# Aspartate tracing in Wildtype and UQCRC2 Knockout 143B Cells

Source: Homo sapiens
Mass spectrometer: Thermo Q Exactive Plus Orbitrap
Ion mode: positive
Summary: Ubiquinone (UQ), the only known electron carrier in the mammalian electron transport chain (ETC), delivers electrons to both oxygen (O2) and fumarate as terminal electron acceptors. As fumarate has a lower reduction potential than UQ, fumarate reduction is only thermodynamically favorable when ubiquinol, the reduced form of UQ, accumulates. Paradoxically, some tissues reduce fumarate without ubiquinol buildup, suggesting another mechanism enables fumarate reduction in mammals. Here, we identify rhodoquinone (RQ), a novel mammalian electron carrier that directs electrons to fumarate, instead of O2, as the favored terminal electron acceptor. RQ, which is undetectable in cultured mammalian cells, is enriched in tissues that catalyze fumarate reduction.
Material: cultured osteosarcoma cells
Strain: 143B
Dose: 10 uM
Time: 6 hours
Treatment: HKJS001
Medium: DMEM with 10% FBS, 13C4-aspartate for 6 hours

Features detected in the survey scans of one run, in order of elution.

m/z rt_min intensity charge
211.133 12.54 3.2e4 -
332.185 12.54 3.0e4 -
182.154 12.54 3.0e4 -
233.190 12.54 2.8e4 -
179.118 12.54 2.5e4 -
129.139 12.57 1.7e5 -
218.186 12.57 9.4e4 -
267.058 12.57 8.7e4 -
209.074 12.57 6.8e4 -
281.247 12.57 3.9e4 -
316.284 12.57 3.8e4 -
160.116 12.57 3.5e4 -
210.108 12.59 1.7e5 -
169.094 12.59 1.2e5 -
255.195 12.59 3.2e4 -
127.123 12.59 3.0e4 -
191.077 12.62 8.2e4 -
289.041 12.62 4.5e4 -
126.128 12.62 3.4e4 -
269.247 12.62 3.0e4 -
358.200 12.64 1.8e5 -
191.102 12.64 1.2e5 -
227.127 12.64 4.2e4 -
206.190 12.64 3.1e4 -
214.253 12.64 3.1e4 -
169.122 12.64 2.9e4 -
283.226 12.64 2.7e4 -
247.184 12.67 8.0e4 -
97.040 12.67 3.4e4 -
185.128 12.67 3.1e4 -
212.127 12.69 4.2e4 -
270.148 12.69 3.5e4 -
371.339 12.69 3.3e4 -
162.091 12.69 3.0e4 -
233.173 12.69 2.8e4 -
123.117 12.71 3.8e4 -
204.123 12.71 3.6e4 -
391.284 12.71 2.9e4 -
212.108 12.71 2.8e4 -
267.143 12.74 4.8e4 -
160.097 12.74 3.5e4 -
257.153 12.74 3.2e4 -
276.071 12.76 1.1e5 -
326.090 12.76 8.8e4 -
212.055 12.76 7.1e4 -
555.146 12.76 6.8e4 -
304.175 12.76 3.6e4 -
164.115 12.76 3.4e4 -
214.180 12.76 3.3e4 -
360.032 12.79 1.8e5 -
194.045 12.79 1.1e5 -
286.055 12.79 9.6e4 -
258.060 12.79 7.0e4 -
385.072 12.79 5.7e4 -
212.081 12.79 4.7e4 -
442.022 12.79 3.8e4 -
82.066 12.79 3.6e4 -
358.233 12.79 3.4e4 -
182.154 12.79 3.3e4 -
186.149 12.81 5.4e4 -
348.071 12.81 3.8e4 -
366.040 12.84 6.2e4 -
198.112 12.84 3.9e4 -
111.081 12.84 3.5e4 -
185.128 12.84 3.2e4 -
92.058 12.84 2.8e4 -
141.102 12.86 4.1e4 -
206.154 12.86 4.0e4 -
179.106 12.86 3.0e4 -
124.041 12.88 1.3e5 -
200.128 12.88 3.6e4 -
99.056 12.88 3.2e4 -
171.101 12.91 4.7e4 -
216.123 12.91 3.9e4 -
159.157 12.91 3.5e4 -
185.076 12.91 2.9e4 -
138.102 12.91 2.9e4 -
115.075 12.91 2.8e4 -
759.219 12.93 3.8e4 -
133.076 12.96 2.0e5 -
156.158 12.96 1.4e5 -
101.108 12.96 6.7e4 -
105.954 12.96 5.9e4 -
227.154 12.96 4.1e4 -
295.226 12.96 3.9e4 -
188.107 12.96 3.7e4 -
226.216 12.96 3.4e4 -
316.284 12.96 3.2e4 -
127.075 13.01 4.8e4 -
181.059 13.01 4.7e4 -
259.956 13.01 4.1e4 -
164.930 13.01 4.1e4 -
137.018 13.01 3.7e4 -
137.025 13.01 3.6e4 -
280.104 13.01 3.2e4 -
137.085 13.03 5.0e4 -
79.042 13.03 4.8e4 -
123.117 13.03 4.2e4 -
160.097 13.03 3.9e4 -
97.040 13.03 3.4e4 -
202.122 13.03 3.2e4 -
102.013 13.03 3.1e4 -
137.065 13.05 2.0e5 -
175.111 13.05 6.2e4 -
99.092 13.05 4.1e4 -
164.115 13.05 3.8e4 -
332.185 13.05 3.4e4 -
140.985 13.05 3.0e4 -
90.080 13.05 3.0e4 -
171.157 13.08 5.7e4 -
135.117 13.08 3.9e4 -
157.086 13.08 3.9e4 -
185.117 13.08 3.8e4 -
197.153 13.08 3.5e4 -
238.114 13.10 6.8e4 -
137.087 13.10 6.7e4 -
267.143 13.10 3.9e4 -
157.097 13.10 3.6e4 -
115.954 13.10 3.4e4 -
171.143 13.13 5.7e4 -
241.216 13.13 4.3e4 -
364.226 13.13 4.0e4 -
225.185 13.13 3.2e4 -
197.117 13.13 3.0e4 -
158.092 13.15 1.9e5 -
195.138 13.15 5.4e4 -
204.138 13.15 4.8e4 -
185.081 13.15 3.4e4 -
176.116 13.17 1.7e5 -
197.101 13.17 1.2e5 -
118.123 13.17 4.4e4 -
199.132 13.17 4.0e4 -
227.200 13.17 3.8e4 -
219.083 13.17 3.7e4 -
157.108 13.17 3.6e4 -
206.117 13.17 3.2e4 -
185.111 13.20 2.3e5 -
130.097 13.20 1.6e5 -
137.054 13.20 7.5e4 -
171.100 13.20 6.0e4 -
228.196 13.20 5.2e4 -
137.123 13.20 4.9e4 -
173.156 13.20 4.6e4 -
282.279 13.20 4.1e4 -
92.058 13.20 3.8e4 -
238.167 13.20 3.7e4 -
214.158 13.20 3.0e4 -
176.126 13.20 2.9e4 -
164.070 13.20 2.8e4 -
137.078 13.22 1.4e5 -
175.111 13.22 8.7e4 -
386.206 13.22 7.5e4 -
93.057 13.22 4.6e4 -
125.060 13.22 4.1e4 -
429.278 13.22 3.9e4 -
287.241 13.22 3.8e4 -
181.059 13.22 3.1e4 -
137.075 13.25 2.3e5 -
219.108 13.25 1.0e5 -
121.028 13.25 4.7e4 -
211.169 13.25 2.9e4 -
252.163 13.27 1.9e5 -
158.165 13.27 5.9e4 -
322.992 13.27 4.3e4 -
145.097 13.27 4.3e4 -
206.190 13.27 4.1e4 -
101.071 13.27 3.9e4 -
211.096 13.27 3.4e4 -
124.041 13.30 1.4e5 -
137.081 13.30 7.4e4 -
213.148 13.30 3.7e4 -
137.019 13.32 4.6e4 -
227.127 13.32 4.1e4 -
358.233 13.32 3.6e4 -
110.097 13.32 3.3e4 -
165.102 13.34 3.5e4 -
221.117 13.34 3.4e4 -
166.107 13.37 3.6e4 -
105.954 13.37 3.2e4 -
151.086 13.39 4.4e4 -
127.098 13.39 2.9e4 -
252.664 13.44 5.8e4 -
295.226 13.44 4.5e4 -
281.247 13.44 4.0e4 -
263.081 13.44 3.9e4 -
157.086 13.44 3.7e4 -
282.154 13.44 3.2e4 -
171.101 13.47 6.9e4 -
214.253 13.47 3.2e4 -
312.165 13.47 2.8e4 -
166.046 13.47 2.3e4 -
211.133 13.49 3.9e4 -
204.123 13.49 3.7e4 -
173.074 13.49 3.5e4 -
181.059 13.49 3.3e4 -
140.070 13.49 3.2e4 -
316.284 13.49 3.0e4 -
220.925 13.51 4.1e4 -
99.092 13.51 4.1e4 -
418.379 13.51 3.3e4 -
